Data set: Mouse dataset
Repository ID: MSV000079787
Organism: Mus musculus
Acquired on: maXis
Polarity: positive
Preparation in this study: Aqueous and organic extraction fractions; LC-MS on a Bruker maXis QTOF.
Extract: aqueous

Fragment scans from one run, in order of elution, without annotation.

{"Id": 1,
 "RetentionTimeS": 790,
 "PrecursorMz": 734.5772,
 "peak_list": [[95.9128, 53], [104.0506, 59], [111.1180, 55], [125.0041, 52], [184.0721, 999], [267.2847, 53], [297.3020, 53], [344.7938, 56], [349.7971, 57], [381.0088, 63], [547.3433, 60], [591.5740, 168], [592.5715, 70], [593.5750, 64], [594.5920, 58], [611.8683, 54], [675.4387, 56], [679.5518, 59], [702.8508, 56], [731.5017, 113], [731.8315, 86], [732.1486, 59]]}

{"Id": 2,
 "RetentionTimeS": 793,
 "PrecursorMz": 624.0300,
 "peak_list": [[351.9584, 20], [393.9691, 32], [413.9771, 24], [415.9709, 24], [455.9874, 35], [475.9911, 38], [477.9882, 42], [540.0048, 151], [558.0162, 37], [622.0291, 999], [624.0300, 38]]}

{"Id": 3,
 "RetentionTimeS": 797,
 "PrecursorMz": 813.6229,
 "peak_list": [[146.9797, 109], [157.1207, 58], [166.0658, 64], [168.9456, 65], [184.0737, 999], [185.0786, 161], [186.0745, 55], [387.2810, 54], [474.8462, 56], [506.2399, 54], [571.3519, 54], [589.6544, 55], [594.3903, 71], [629.4744, 55], [669.7454, 66], [751.5186, 74], [752.4326, 58], [770.5173, 58], [772.3806, 54], [809.8265, 66], [810.5983, 93], [813.6150, 91]]}

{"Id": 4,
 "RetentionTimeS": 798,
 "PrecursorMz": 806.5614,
 "peak_list": [[120.9671, 50], [123.1174, 50], [146.9841, 102], [177.1500, 48], [184.0731, 999], [185.0766, 119], [239.2364, 53], [335.8644, 50], [355.2823, 50], [525.1027, 55], [542.4878, 59], [583.3735, 50], [599.4885, 94], [621.4907, 179], [622.4918, 115], [625.5253, 57], [665.5706, 100], [745.4800, 91], [746.4587, 61], [749.4981, 65], [804.5421, 162], [806.5603, 192]]}

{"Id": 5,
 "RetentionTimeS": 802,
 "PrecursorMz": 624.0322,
 "peak_list": [[393.9698, 50], [415.9677, 22], [455.9841, 26], [457.9833, 22], [475.9951, 39], [477.9903, 57], [540.0026, 134], [541.0082, 24], [558.0132, 46], [622.0290, 999], [624.0352, 38]]}

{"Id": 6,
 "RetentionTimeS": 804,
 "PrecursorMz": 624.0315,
 "peak_list": [[393.9689, 30], [413.9734, 32], [415.9740, 23], [455.9885, 28], [475.9943, 35], [477.9872, 70], [478.9873, 20], [540.0073, 136], [558.0157, 31], [622.0291, 999], [624.0323, 46]]}

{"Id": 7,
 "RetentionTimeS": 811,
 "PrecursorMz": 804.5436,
 "peak_list": [[146.9807, 272], [152.1094, 122], [184.0724, 999], [185.0816, 119], [286.0011, 126], [286.8333, 124], [313.2668, 142], [368.2924, 140], [475.2795, 159], [487.3345, 128], [538.3148, 130], [599.3638, 128], [599.4887, 136], [622.4760, 272], [625.5825, 142], [642.5812, 173], [687.4598, 128], [745.4767, 196], [762.7343, 245], [763.0106, 119], [784.8578, 126], [804.5486, 554]]}

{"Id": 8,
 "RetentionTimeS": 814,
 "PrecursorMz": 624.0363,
 "peak_list": [[393.9714, 41], [413.9803, 21], [455.9846, 34], [475.9926, 26], [477.9875, 61], [540.0049, 126], [558.0182, 40], [622.0291, 999]]}

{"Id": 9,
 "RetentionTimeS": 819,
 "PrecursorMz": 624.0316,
 "peak_list": [[331.9525, 23], [393.9693, 31], [415.9728, 20], [455.9869, 26], [475.9935, 46], [477.9890, 36], [540.0058, 146], [541.0073, 23], [558.0166, 41], [622.0298, 999], [624.0291, 23]]}

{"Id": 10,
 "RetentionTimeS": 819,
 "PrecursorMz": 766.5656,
 "peak_list": [[99.0786, 74], [125.0064, 73], [184.0735, 999], [341.3069, 160], [341.9760, 69], [342.3000, 101], [418.2498, 73], [456.2701, 79], [462.2925, 83], [576.4103, 80], [598.4242, 73], [599.3690, 71], [612.3160, 72], [626.5117, 89], [627.5239, 99], [664.1121, 79], [741.1688, 88], [746.2380, 71], [748.4742, 72], [751.5096, 71], [763.5121, 73], [765.0079, 70]]}

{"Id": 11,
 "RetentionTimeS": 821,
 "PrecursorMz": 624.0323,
 "peak_list": [[393.9689, 23], [415.9707, 30], [455.9893, 45], [475.9897, 29], [477.9904, 46], [540.0053, 128], [558.0150, 39], [622.0290, 999], [624.0306, 29]]}

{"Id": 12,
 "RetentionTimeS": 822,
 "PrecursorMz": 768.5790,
 "peak_list": [[123.1196, 85], [124.9995, 74], [173.0993, 90], [184.0736, 999], [233.1710, 90], [239.2302, 73], [341.3080, 75], [353.2408, 88], [361.2871, 75], [437.2818, 70], [483.8216, 82], [499.9764, 73], [526.3668, 70], [528.6523, 78], [627.5317, 108], [629.5414, 75], [712.1296, 84], [765.5009, 73], [766.4614, 72], [766.7555, 72], [767.0069, 165], [767.0455, 79]]}

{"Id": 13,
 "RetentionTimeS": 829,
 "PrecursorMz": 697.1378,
 "peak_list": [[109.1025, 176], [115.0736, 147], [190.8979, 218], [235.1933, 171], [304.9965, 181], [321.6975, 157], [322.2153, 171], [365.2625, 169], [373.2361, 201], [398.2215, 162], [417.7531, 137], [424.7666, 149], [525.3627, 154], [528.3183, 142], [560.4857, 186], [561.2965, 137], [575.3830, 140], [588.0262, 171], [658.8497, 159], [675.4327, 166], [693.6887, 166], [697.1339, 999]]}

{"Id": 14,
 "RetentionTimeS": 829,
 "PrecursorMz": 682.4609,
 "peak_list": [[117.9578, 716], [133.0856, 716], [158.9645, 904], [164.9161, 837], [173.0757, 756], [176.1422, 742], [180.1052, 999], [190.9199, 742], [242.0706, 864], [253.0202, 878], [311.1795, 864], [341.8875, 756], [369.2213, 824], [383.8885, 918], [437.2235, 756], [438.7855, 796], [462.2622, 878], [470.9678, 810], [601.9831, 702], [628.4107, 770], [664.4297, 742], [680.4332, 958]]}

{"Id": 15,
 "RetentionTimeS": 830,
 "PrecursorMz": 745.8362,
 "peak_list": [[181.1323, 116], [184.0733, 657], [318.8730, 101], [330.9658, 106], [352.2054, 98], [386.2083, 124], [419.2392, 99], [431.9379, 98], [560.5094, 101], [567.0590, 95], [603.5381, 125], [604.5417, 99], [627.4835, 104], [697.5468, 106], [733.0094, 106], [736.9698, 99], [741.8703, 124], [742.3608, 98], [743.7171, 170], [743.9755, 125], [744.2425, 183], [745.8340, 999]]}

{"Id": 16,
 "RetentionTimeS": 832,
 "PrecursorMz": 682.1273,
 "peak_list": [[144.9161, 177], [226.9514, 157], [230.1540, 166], [252.9949, 155], [274.9756, 188], [294.1530, 168], [351.2276, 149], [431.2681, 166], [440.2831, 166], [496.3518, 152], [499.6608, 235], [501.6512, 177], [562.8537, 163], [563.3685, 196], [614.8892, 204], [622.3985, 182], [627.3984, 152], [661.4447, 155], [663.9426, 166], [671.8892, 174], [679.4162, 326], [682.1262, 999]]}

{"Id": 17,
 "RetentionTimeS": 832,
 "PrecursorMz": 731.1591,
 "peak_list": [[184.0737, 999], [248.1622, 86], [306.2769, 85], [313.1910, 85], [334.3125, 82], [379.2429, 82], [422.0516, 82], [465.7649, 86], [467.8203, 86], [547.3641, 86], [548.3177, 88], [560.4765, 83], [591.5670, 92], [592.5745, 113], [683.4373, 86], [685.9683, 99], [711.4661, 101], [711.7899, 89], [728.4527, 82], [728.4981, 121], [728.7321, 97], [731.1574, 645]]}

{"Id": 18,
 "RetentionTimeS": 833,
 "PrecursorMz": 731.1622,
 "peak_list": [[160.0455, 70], [177.1395, 86], [184.0717, 999], [185.0719, 167], [193.0102, 68], [295.1269, 77], [438.7900, 76], [443.7525, 69], [496.3220, 72], [560.4935, 115], [590.3939, 73], [667.2856, 70], [674.9438, 79], [680.4598, 71], [685.9583, 68], [686.7091, 81], [711.4772, 71], [726.8534, 96], [727.9612, 111], [729.4579, 103], [729.4675, 71], [731.1580, 347]]}

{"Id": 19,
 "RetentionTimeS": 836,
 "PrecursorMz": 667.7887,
 "peak_list": [[99.0845, 111], [132.9869, 124], [144.0765, 115], [167.0161, 132], [184.8937, 126], [191.7735, 139], [224.0836, 110], [284.8094, 174], [384.2245, 124], [395.2487, 115], [509.2938, 128], [518.3298, 110], [525.8650, 132], [622.0278, 148], [623.4319, 115], [626.7409, 117], [648.4269, 117], [664.1862, 132], [664.4235, 130], [664.6866, 147], [665.4376, 113], [667.7840, 999]]}

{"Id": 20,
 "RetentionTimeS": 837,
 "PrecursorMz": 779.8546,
 "peak_list": [[98.1043, 103], [184.0742, 196], [186.1162, 106], [197.1157, 101], [215.1766, 101], [223.1639, 98], [244.2152, 120], [362.2716, 96], [385.2722, 120], [403.2457, 98], [424.2749, 124], [468.2769, 98], [637.5491, 188], [639.5488, 117], [641.5821, 172], [725.4370, 107], [726.1451, 98], [729.6675, 99], [736.7650, 107], [776.1899, 103], [778.2540, 120], [779.8604, 999]]}

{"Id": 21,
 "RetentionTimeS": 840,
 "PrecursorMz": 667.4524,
 "peak_list": [[226.9452, 115], [284.8127, 213], [294.1464, 105], [304.9028, 103], [310.1870, 129], [346.7810, 112], [350.7244, 105], [410.7700, 103], [438.2770, 115], [438.7941, 110], [447.2945, 106], [467.3084, 103], [505.3312, 110], [573.3754, 117], [622.0375, 136], [644.3967, 115], [653.1767, 134], [658.1760, 129], [663.9479, 110], [664.1719, 155], [664.4249, 108], [667.4499, 999]]}

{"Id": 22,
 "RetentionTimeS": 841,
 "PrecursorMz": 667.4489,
 "peak_list": [[157.0983, 81], [255.1746, 62], [264.8693, 74], [284.8180, 118], [326.7830, 69], [373.2401, 76], [380.2360, 67], [396.7379, 66], [404.8140, 69], [438.2822, 76], [496.8267, 66], [558.0483, 61], [564.6309, 62], [622.0450, 85], [623.2135, 72], [627.9374, 80], [631.1783, 82], [632.1687, 65], [638.1525, 72], [651.5959, 63], [664.4406, 93], [667.4509, 999]]}

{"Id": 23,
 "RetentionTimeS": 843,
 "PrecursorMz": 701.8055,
 "peak_list": [[108.0843, 120], [166.1351, 118], [184.0693, 196], [188.1009, 143], [193.1264, 116], [226.9499, 196], [228.0997, 141], [279.2717, 143], [283.1510, 116], [339.2842, 190], [395.2410, 125], [433.2630, 114], [519.3274, 120], [543.3371, 129], [564.5429, 118], [660.9364, 161], [665.4210, 120], [684.4738, 136], [696.5598, 130], [699.9485, 355], [700.2088, 348], [701.8116, 999]]}

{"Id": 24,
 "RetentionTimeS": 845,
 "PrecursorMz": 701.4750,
 "peak_list": [[107.9664, 111], [117.0915, 106], [184.0742, 147], [264.2673, 103], [272.0728, 118], [284.8204, 166], [312.8499, 101], [369.7919, 106], [431.8600, 99], [489.3319, 116], [505.3364, 110], [523.9913, 144], [576.3677, 99], [625.9445, 137], [641.6921, 137], [667.1113, 123], [670.9361, 101], [685.9640, 110], [689.6803, 108], [699.7835, 115], [699.9608, 393], [701.4749, 999]]}

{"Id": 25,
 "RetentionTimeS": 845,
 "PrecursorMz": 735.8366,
 "peak_list": [[126.0164, 62], [184.0732, 999], [185.0770, 77], [235.0411, 68], [316.8616, 64], [349.8643, 64], [434.2704, 67], [440.2089, 60], [517.8365, 59], [567.6382, 94], [607.3987, 60], [652.8975, 80], [682.1017, 64], [700.7421, 75], [716.4797, 155], [717.1638, 61], [733.1722, 62], [733.2099, 75], [733.2491, 74], [733.4913, 96], [733.9645, 69], [735.8304, 973]]}

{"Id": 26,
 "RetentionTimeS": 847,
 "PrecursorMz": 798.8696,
 "peak_list": [[121.1009, 253], [184.0765, 336], [250.0221, 298], [264.2739, 274], [299.2167, 265], [452.2875, 245], [525.3636, 278], [549.3663, 278], [591.8896, 249], [631.3738, 261], [635.8876, 257], [693.9677, 278], [714.3101, 290], [741.1913, 257], [751.1508, 257], [755.4880, 315], [762.2633, 265], [794.1083, 282], [794.9498, 307], [795.2038, 257], [795.7978, 249], [798.8646, 999]]}

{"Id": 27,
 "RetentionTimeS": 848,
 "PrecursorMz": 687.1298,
 "peak_list": [[158.1252, 51], [273.2031, 54], [313.1947, 44], [322.1727, 49], [380.7445, 45], [389.2393, 48], [398.2735, 42], [419.2599, 46], [438.3024, 50], [446.2926, 46], [467.7990, 53], [475.3146, 41], [562.6935, 52], [598.4438, 42], [668.1959, 55], [671.7246, 43], [680.4493, 42], [685.4377, 46], [687.1313, 999]]}

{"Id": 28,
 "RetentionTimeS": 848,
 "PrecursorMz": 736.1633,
 "peak_list": [[120.1281, 115], [132.9915, 175], [184.0736, 671], [185.0751, 110], [195.1479, 126], [233.1804, 105], [424.2708, 108], [524.0001, 133], [552.6921, 110], [563.3405, 121], [626.8955, 129], [635.9042, 103], [641.0667, 107], [656.9462, 114], [692.9346, 119], [711.2118, 115], [714.4744, 112], [732.9738, 112], [733.4761, 187], [733.7668, 105], [734.5668, 112], [736.1689, 999]]}

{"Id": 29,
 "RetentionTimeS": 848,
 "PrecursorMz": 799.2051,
 "peak_list": [[186.0782, 154], [191.1264, 161], [222.1127, 159], [253.2927, 129], [284.8123, 202], [345.6997, 147], [397.8804, 156], [480.8367, 145], [486.1713, 143], [494.9697, 134], [620.3797, 156], [657.9055, 154], [687.1420, 134], [689.4185, 129], [703.7161, 131], [734.9835, 150], [735.8578, 156], [754.8260, 136], [769.5231, 134], [795.5159, 136], [795.5552, 163], [799.2026, 999]]}

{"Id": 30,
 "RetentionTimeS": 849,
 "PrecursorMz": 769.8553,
 "peak_list": [[111.0236, 136], [166.1276, 134], [184.0752, 130], [217.1195, 156], [375.2462, 125], [381.7511, 125], [438.2882, 127], [444.4446, 148], [469.0870, 130], [485.3116, 140], [489.8012, 134], [570.3058, 123], [614.5787, 130], [642.4281, 138], [669.4261, 142], [716.7904, 150], [725.4966, 138], [725.7422, 148], [729.9904, 130], [736.6949, 169], [758.6580, 142], [769.8575, 999]]}

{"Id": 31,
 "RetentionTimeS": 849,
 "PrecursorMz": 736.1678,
 "peak_list": [[151.0926, 187], [175.1295, 303], [184.0730, 977], [225.1127, 211], [284.8111, 203], [319.8407, 173], [395.2537, 200], [412.9107, 181], [418.6855, 176], [431.2726, 187], [432.2982, 195], [451.9444, 187], [641.9490, 181], [678.2034, 187], [679.4738, 189], [686.7718, 214], [692.7462, 203], [714.7245, 179], [718.7313, 176], [733.2310, 290], [734.2445, 208], [736.1593, 999]]}

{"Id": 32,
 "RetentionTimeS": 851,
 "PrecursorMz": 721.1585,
 "peak_list": [[101.0576, 96], [108.0802, 90], [166.0967, 99], [166.1351, 111], [190.9041, 103], [195.8103, 112], [371.2169, 100], [373.2446, 102], [412.2317, 91], [417.2534, 96], [475.3411, 106], [497.8210, 99], [547.3621, 103], [603.9387, 105], [649.7686, 97], [668.7571, 91], [677.9410, 109], [678.1829, 108], [678.4420, 121], [678.9629, 93], [701.4954, 91], [721.1542, 999]]}

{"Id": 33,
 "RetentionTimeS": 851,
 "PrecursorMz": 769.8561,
 "peak_list": [[166.1249, 103], [190.9009, 94], [337.2121, 95], [389.2446, 114], [438.2882, 139], [446.2591, 114], [447.3066, 129], [452.2661, 91], [561.3549, 92], [569.3701, 94], [636.0529, 91], [664.4254, 103], [677.9807, 95], [701.7903, 94], [725.7280, 160], [725.9890, 94], [726.0330, 125], [750.6815, 105], [751.2637, 106], [760.2433, 99], [766.1580, 172], [769.8509, 999]]}

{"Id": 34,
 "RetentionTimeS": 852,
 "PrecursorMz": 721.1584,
 "peak_list": [[184.0719, 82], [184.8991, 70], [188.1008, 76], [190.8953, 71], [331.2159, 72], [345.6553, 68], [408.2528, 83], [433.2628, 65], [449.2236, 66], [461.2918, 68], [467.3041, 70], [505.8548, 76], [523.9955, 66], [678.1877, 68], [683.9425, 67], [692.4841, 69], [696.0080, 67], [696.3178, 69], [700.1937, 71], [719.1900, 67], [719.5923, 95], [721.1538, 999]]}

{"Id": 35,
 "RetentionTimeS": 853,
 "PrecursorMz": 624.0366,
 "peak_list": [[331.9569, 23], [393.9710, 38], [455.9897, 24], [475.9891, 34], [477.9884, 51], [540.0059, 148], [541.0103, 41], [558.0208, 61], [622.0292, 999], [624.0273, 38]]}

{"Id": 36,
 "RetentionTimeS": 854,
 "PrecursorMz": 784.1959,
 "peak_list": [[184.0745, 217], [284.8153, 119], [367.2015, 99], [415.7628, 100], [438.2870, 100], [510.3051, 103], [534.3377, 108], [558.0250, 100], [570.3820, 96], [667.1676, 106], [698.9359, 106], [704.2444, 97], [706.4644, 100], [739.9885, 163], [740.4616, 102], [751.2540, 99], [755.2250, 103], [762.5443, 97], [779.1207, 102], [781.2067, 99], [781.7951, 97], [784.1996, 999]]}

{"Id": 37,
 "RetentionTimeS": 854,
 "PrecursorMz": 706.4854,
 "peak_list": [[108.0802, 103], [145.0792, 94], [216.1734, 101], [233.1722, 161], [284.8163, 159], [307.1940, 95], [366.2220, 98], [395.2568, 104], [402.1396, 110], [453.2909, 98], [579.3817, 101], [618.7303, 98], [665.3183, 104], [667.2910, 119], [684.7289, 98], [686.7921, 156], [687.1370, 225], [703.4550, 256], [703.7004, 144], [703.9755, 280], [704.2108, 107], [706.4794, 999]]}

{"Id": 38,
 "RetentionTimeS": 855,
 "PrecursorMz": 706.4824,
 "peak_list": [[371.2477, 96], [400.2701, 114], [439.2324, 88], [482.2346, 84], [497.3151, 95], [516.3475, 151], [579.7651, 88], [593.3609, 115], [624.1085, 98], [666.9457, 84], [667.6820, 87], [670.9456, 92], [687.1301, 85], [689.7089, 106], [689.9365, 99], [703.3470, 88], [703.4615, 143], [703.7125, 137], [703.9559, 168], [704.2103, 158], [704.4737, 213], [706.4799, 999]]}

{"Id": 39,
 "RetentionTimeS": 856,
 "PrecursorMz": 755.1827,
 "peak_list": [[108.0885, 81], [151.1000, 81], [151.1685, 91], [263.1943, 89], [268.8228, 84], [439.7915, 85], [451.2806, 83], [489.8207, 83], [496.3389, 93], [605.9164, 88], [617.6172, 88], [696.4760, 85], [706.8403, 112], [714.8898, 88], [714.9709, 87], [720.5416, 84], [735.8192, 122], [740.1403, 84], [751.5037, 98], [751.7181, 85], [752.0273, 112], [755.1784, 999]]}

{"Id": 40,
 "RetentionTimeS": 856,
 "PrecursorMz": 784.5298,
 "peak_list": [[184.0750, 208], [208.1355, 121], [272.9237, 149], [282.2911, 123], [336.8103, 121], [376.2225, 163], [399.3389, 131], [446.7934, 147], [489.0810, 137], [489.3319, 157], [511.3084, 151], [546.6267, 135], [551.3411, 131], [558.6647, 118], [605.4560, 118], [698.4785, 139], [704.2288, 153], [725.4813, 161], [740.5573, 118], [741.2198, 127], [764.8380, 118], [784.5359, 999]]}

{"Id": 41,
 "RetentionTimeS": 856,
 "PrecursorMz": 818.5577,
 "peak_list": [[144.0766, 154], [228.9813, 192], [248.2597, 175], [306.6989, 144], [360.7091, 149], [380.2285, 144], [424.2711, 177], [460.2754, 152], [477.2782, 152], [506.9076, 144], [511.3174, 159], [577.9073, 157], [584.3506, 152], [606.5632, 154], [667.4352, 144], [752.0018, 167], [762.5060, 144], [764.8270, 329], [772.9780, 159], [798.1963, 152], [814.5157, 192], [818.5537, 999]]}

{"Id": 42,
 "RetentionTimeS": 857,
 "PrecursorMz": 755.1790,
 "peak_list": [[322.1942, 69], [336.2004, 67], [381.2535, 64], [388.2373, 74], [395.2528, 64], [424.2914, 70], [432.2775, 70], [438.2816, 65], [513.8178, 65], [682.2313, 68], [692.7199, 69], [701.4741, 131], [710.8298, 76], [711.4610, 80], [717.4993, 85], [724.7088, 64], [740.2157, 66], [741.2720, 66], [751.7393, 109], [751.7558, 113], [752.7135, 74], [755.1818, 999]]}

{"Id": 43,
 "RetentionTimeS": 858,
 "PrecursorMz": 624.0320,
 "peak_list": [[393.9705, 40], [413.9738, 23], [415.9695, 32], [455.9844, 25], [475.9913, 29], [477.9906, 45], [540.0074, 163], [558.0175, 28], [622.0302, 999], [624.0308, 36]]}

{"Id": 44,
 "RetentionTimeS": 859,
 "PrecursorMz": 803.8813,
 "peak_list": [[245.1460, 87], [266.1047, 88], [380.2009, 93], [425.1279, 97], [429.2818, 103], [433.7351, 103], [439.2769, 105], [496.3342, 96], [538.3750, 88], [599.8758, 93], [652.9274, 100], [701.8323, 121], [729.7212, 100], [750.8226, 88], [756.5268, 102], [761.5278, 87], [762.0067, 106], [762.7526, 107], [765.5034, 90], [765.8834, 100], [779.4480, 109], [803.8765, 999]]}

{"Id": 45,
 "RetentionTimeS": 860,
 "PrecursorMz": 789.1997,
 "peak_list": [[184.0740, 247], [247.8363, 86], [284.8131, 148], [289.0452, 79], [377.2264, 83], [388.7392, 84], [433.7434, 80], [446.8013, 76], [488.3325, 89], [520.2935, 72], [577.8780, 73], [716.9233, 86], [729.5384, 92], [736.1725, 80], [739.9988, 76], [751.2488, 73], [769.5118, 82], [769.8397, 91], [770.1302, 72], [785.5051, 109], [786.0211, 74], [789.1968, 999]]}

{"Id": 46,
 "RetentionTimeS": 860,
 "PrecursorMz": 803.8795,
 "peak_list": [[107.9641, 85], [216.9260, 81], [338.6864, 95], [347.2148, 96], [379.7433, 86], [390.2476, 91], [468.8198, 88], [497.8386, 79], [503.7711, 86], [522.0793, 79], [526.3398, 94], [536.0964, 96], [686.7612, 86], [716.4120, 101], [750.1469, 82], [755.1701, 85], [758.4661, 79], [770.2023, 89], [787.7592, 88], [795.4995, 113], [801.4173, 84], [803.8719, 999]]}

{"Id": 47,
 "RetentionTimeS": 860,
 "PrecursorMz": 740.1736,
 "peak_list": [[235.9205, 192], [368.7590, 171], [389.1593, 198], [451.7878, 186], [467.3170, 183], [475.3280, 174], [538.0151, 209], [541.3763, 200], [605.4164, 183], [663.9430, 195], [686.7927, 325], [687.1003, 183], [691.4319, 180], [696.2076, 195], [697.7891, 186], [716.4919, 224], [721.1609, 203], [721.8131, 206], [725.9844, 198], [737.1811, 174], [737.4857, 302], [740.1753, 999]]}

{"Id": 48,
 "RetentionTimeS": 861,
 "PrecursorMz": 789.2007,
 "peak_list": [[176.0604, 93], [233.0406, 104], [284.8181, 117], [356.6945, 101], [369.7857, 98], [371.2359, 90], [409.2668, 160], [447.2826, 93], [453.2780, 98], [489.3315, 90], [504.3251, 124], [537.6920, 92], [541.3300, 102], [550.8595, 92], [620.0526, 112], [630.7483, 95], [722.8026, 92], [725.2607, 92], [755.4873, 93], [769.5258, 108], [786.5278, 179], [789.2033, 999]]}

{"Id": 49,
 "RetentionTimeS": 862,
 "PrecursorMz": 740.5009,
 "peak_list": [[175.1335, 59], [284.8077, 46], [306.2040, 53], [324.9077, 53], [360.2479, 58], [374.2137, 47], [403.8255, 66], [410.2740, 47], [431.7273, 47], [461.9461, 48], [490.8207, 48], [621.7338, 50], [636.3890, 47], [681.9454, 47], [687.1345, 50], [687.4656, 50], [696.4440, 54], [721.1360, 88], [725.4965, 62], [736.8407, 55], [737.3134, 63], [740.5004, 999]]}

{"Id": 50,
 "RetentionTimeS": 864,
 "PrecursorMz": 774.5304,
 "peak_list": [[248.1686, 154], [353.2075, 167], [380.2438, 178], [409.2870, 180], [424.7752, 165], [438.2858, 160], [485.3028, 185], [511.3216, 157], [710.8722, 167], [720.4663, 170], [720.5999, 173], [720.8138, 154], [721.1903, 227], [721.8206, 191], [728.9748, 157], [741.0173, 175], [743.5115, 157], [755.1885, 242], [770.5366, 214], [771.4953, 178], [773.0052, 180], [774.5278, 999]]}

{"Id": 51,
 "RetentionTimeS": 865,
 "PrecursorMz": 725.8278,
 "peak_list": [[144.0836, 65], [147.1167, 75], [340.8286, 65], [366.7323, 71], [389.2455, 73], [391.2309, 72], [409.2707, 70], [438.7982, 70], [468.2897, 73], [496.8291, 88], [523.8586, 68], [593.3666, 75], [622.4284, 95], [681.9592, 71], [682.2049, 66], [687.4413, 80], [693.1963, 72], [706.1477, 147], [706.5135, 75], [706.8205, 75], [707.2162, 74], [725.8309, 999]]}

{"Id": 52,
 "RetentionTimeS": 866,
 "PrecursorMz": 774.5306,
 "peak_list": [[108.0822, 65], [226.9557, 71], [226.9857, 80], [278.8837, 67], [320.9484, 69], [391.2349, 78], [400.7436, 72], [402.2630, 70], [447.2894, 64], [467.7945, 69], [714.4953, 78], [721.1581, 72], [721.4599, 110], [726.1628, 68], [729.4608, 155], [729.7265, 79], [736.4406, 91], [754.4917, 66], [754.8533, 104], [770.8870, 68], [771.2794, 90], [774.5256, 999]]}

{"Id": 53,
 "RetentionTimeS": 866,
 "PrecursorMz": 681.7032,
 "peak_list": [[95.0434, 142], [299.0683, 151], [300.2845, 142], [342.2152, 178], [363.1931, 147], [397.2136, 144], [408.7595, 154], [410.7617, 140], [438.2730, 170], [466.7964, 147], [470.2038, 142], [541.3437, 178], [592.8721, 142], [600.3779, 144], [611.0213, 175], [648.9409, 142], [677.7573, 180], [677.9594, 144], [678.1978, 149], [678.6881, 170], [679.4388, 163], [681.6979, 999]]}

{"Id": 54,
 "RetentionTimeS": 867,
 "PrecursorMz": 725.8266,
 "peak_list": [[107.9643, 90], [188.9069, 70], [284.8157, 84], [322.1990, 70], [335.1866, 72], [411.7507, 68], [438.2853, 69], [467.8222, 119], [497.7009, 69], [576.7065, 85], [580.4501, 68], [634.4072, 70], [681.4673, 116], [681.6945, 81], [681.9660, 77], [706.1426, 111], [706.5092, 81], [706.8282, 89], [707.0724, 69], [713.6871, 101], [722.3049, 105], [725.8288, 999]]}

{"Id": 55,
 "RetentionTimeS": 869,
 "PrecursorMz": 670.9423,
 "peak_list": [[135.0075, 313], [165.1004, 291], [192.0742, 336], [200.9597, 304], [226.9590, 254], [338.2143, 263], [352.8113, 277], [409.2631, 291], [417.2619, 268], [438.7820, 322], [445.2676, 282], [451.2891, 272], [488.9182, 313], [496.3347, 268], [508.3291, 404], [537.1940, 259], [627.9129, 322], [654.6175, 263], [667.2039, 563], [668.5496, 254], [668.7778, 327], [670.9343, 999]]}

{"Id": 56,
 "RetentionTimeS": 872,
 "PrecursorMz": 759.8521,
 "peak_list": [[184.0739, 252], [184.9721, 71], [344.2136, 86], [418.8237, 69], [428.9939, 70], [568.0168, 73], [576.8879, 80], [605.9058, 69], [657.9307, 75], [690.9766, 72], [706.5014, 100], [707.2063, 72], [707.4850, 92], [718.2225, 69], [718.9598, 73], [722.2512, 73], [740.4995, 74], [740.8291, 111], [743.7227, 127], [757.0577, 82], [758.1204, 72], [759.8471, 999]]}

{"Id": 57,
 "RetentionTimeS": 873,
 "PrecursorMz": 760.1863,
 "peak_list": [[132.1071, 74], [137.1061, 89], [184.0808, 130], [260.9421, 82], [302.2122, 86], [314.2029, 74], [380.2552, 86], [467.3301, 79], [472.0142, 77], [489.8249, 88], [525.6735, 76], [555.3624, 85], [706.4822, 113], [706.8139, 114], [718.6887, 92], [725.2930, 78], [734.1368, 118], [743.9947, 84], [744.2336, 103], [754.2463, 76], [757.9954, 76], [760.1882, 999]]}

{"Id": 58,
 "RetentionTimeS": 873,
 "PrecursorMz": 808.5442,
 "peak_list": [[111.1159, 69], [113.9577, 62], [117.0915, 74], [184.8910, 63], [243.1497, 74], [342.2007, 62], [350.7283, 78], [467.8293, 66], [562.3633, 82], [722.4711, 65], [729.2593, 77], [754.8610, 68], [755.5244, 68], [755.8267, 70], [765.5093, 70], [765.7131, 76], [765.7571, 106], [765.9940, 63], [804.1616, 69], [805.8895, 69], [806.0195, 77], [808.5555, 999]]}

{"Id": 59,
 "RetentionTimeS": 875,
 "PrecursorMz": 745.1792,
 "peak_list": [[108.0864, 82], [477.3258, 76], [508.4231, 75], [540.3650, 78], [548.3635, 78], [612.0504, 80], [621.4164, 86], [663.4407, 74], [685.2133, 74], [685.4374, 110], [703.4682, 81], [704.2338, 83], [707.1204, 87], [721.7277, 80], [721.9737, 93], [725.4893, 280], [725.8286, 131], [726.1985, 84], [732.4677, 87], [741.1854, 100], [743.4902, 176], [745.1793, 999]]}

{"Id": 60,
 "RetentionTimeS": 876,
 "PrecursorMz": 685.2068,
 "peak_list": [[174.0540, 430], [184.9885, 438], [253.8189, 515], [270.1557, 430], [291.2115, 492], [319.1649, 630], [400.2421, 430], [437.7944, 476], [452.2703, 430], [461.2834, 484], [476.2958, 500], [490.2831, 522], [548.0187, 553], [568.7295, 476], [627.4390, 469], [633.2451, 492], [645.1804, 607], [648.1106, 553], [670.4668, 592], [681.4467, 515], [682.4758, 968], [685.2031, 999]]}

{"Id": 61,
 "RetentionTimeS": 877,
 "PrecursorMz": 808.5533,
 "peak_list": [[319.2180, 74], [399.0006, 73], [409.1661, 68], [447.2853, 81], [451.9569, 64], [475.2971, 74], [476.9908, 71], [575.3882, 82], [620.9200, 65], [674.9573, 83], [725.8395, 64], [736.4840, 68], [759.5571, 70], [760.3361, 72], [765.5046, 96], [769.7382, 65], [788.8652, 66], [789.6490, 67], [791.0538, 97], [791.2721, 67], [805.7592, 76], [808.5477, 999]]}

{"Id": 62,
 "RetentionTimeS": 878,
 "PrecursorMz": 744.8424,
 "peak_list": [[186.1261, 157], [191.1235, 84], [267.8347, 112], [329.9204, 95], [390.2081, 88], [439.7784, 97], [476.2868, 116], [512.8391, 87], [546.8588, 88], [621.4138, 122], [693.4531, 91], [696.4647, 103], [702.9610, 84], [703.4839, 88], [717.8134, 88], [725.4880, 165], [726.1573, 155], [729.4792, 97], [741.1623, 146], [741.5005, 103], [742.1822, 100], [744.8389, 999]]}

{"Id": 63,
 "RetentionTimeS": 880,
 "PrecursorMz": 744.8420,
 "peak_list": [[117.0937, 51], [135.9549, 54], [186.1244, 52], [244.1670, 61], [273.1804, 58], [369.8015, 57], [380.2439, 53], [437.2823, 53], [438.7860, 56], [469.2725, 63], [497.3726, 52], [525.3588, 58], [527.2856, 66], [545.3895, 57], [583.8742, 53], [648.6934, 58], [700.2211, 57], [706.9520, 58], [710.9745, 59], [726.8054, 54], [737.5110, 89], [744.8395, 999]]}
